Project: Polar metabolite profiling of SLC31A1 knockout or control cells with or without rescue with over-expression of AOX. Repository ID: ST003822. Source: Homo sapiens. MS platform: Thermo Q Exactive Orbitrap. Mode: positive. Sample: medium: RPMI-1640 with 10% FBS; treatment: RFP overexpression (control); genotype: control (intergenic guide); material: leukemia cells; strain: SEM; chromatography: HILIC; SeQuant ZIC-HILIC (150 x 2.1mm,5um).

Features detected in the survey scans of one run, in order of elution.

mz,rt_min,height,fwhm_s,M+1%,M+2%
498.108,8.04,8.5e4,21,-,-
395.128,8.04,8.0e4,28,-,-
446.149,8.04,8.0e4,13,-,-
158.045,8.04,7.8e4,37,-,-
140.034,8.04,7.8e4,33,-,-
234.077,8.04,7.7e4,19,-,-
290.086,8.04,7.5e4,49,-,-
378.102,8.04,6.9e4,24,-,-
329.086,8.04,6.8e4,28,-,-
315.080,8.07,3.0e5,27,-,-
190.071,8.07,2.8e5,42,-,-
160.060,8.07,2.5e5,31,-,-
291.052,8.07,2.2e5,10,-,-
307.065,8.07,1.8e5,64,-,-
246.061,8.07,1.7e5,97,-,-
383.091,8.07,1.5e5,16,-,-
233.066,8.07,1.4e5,31,-,-
124.039,8.07,1.3e5,45,-,-
308.078,8.07,1.3e5,10,-,-
176.055,8.07,1.2e5,21,-,-
387.089,8.07,1.1e5,40,-,-
173.044,8.07,1.1e5,31,-,-
402.113,8.07,8.8e4,79,-,-
272.076,8.07,8.5e4,28,-,-
279.090,8.07,7.6e4,24,-,-
274.080,8.07,6.5e4,16,-,-
191.979,8.09,2.5e5,15,-,-
259.092,8.09,2.5e5,31,-,-
193.047,8.09,2.5e5,24,-,-
230.066,8.09,2.3e5,82,-,-
142.050,8.09,2.3e5,45,-,-
245.076,8.09,2.2e5,42,-,-
403.097,8.09,1.8e5,40,-,-
304.066,8.09,1.7e5,52,-,-
147.029,8.09,1.5e5,12,-,-
291.082,8.09,1.3e5,43,-,-
242.066,8.09,1.1e5,25,-,-
375.149,8.09,1.1e5,36,-,-
365.106,8.09,1.0e5,24,-,-
155.034,8.09,1.0e5,19,-,-
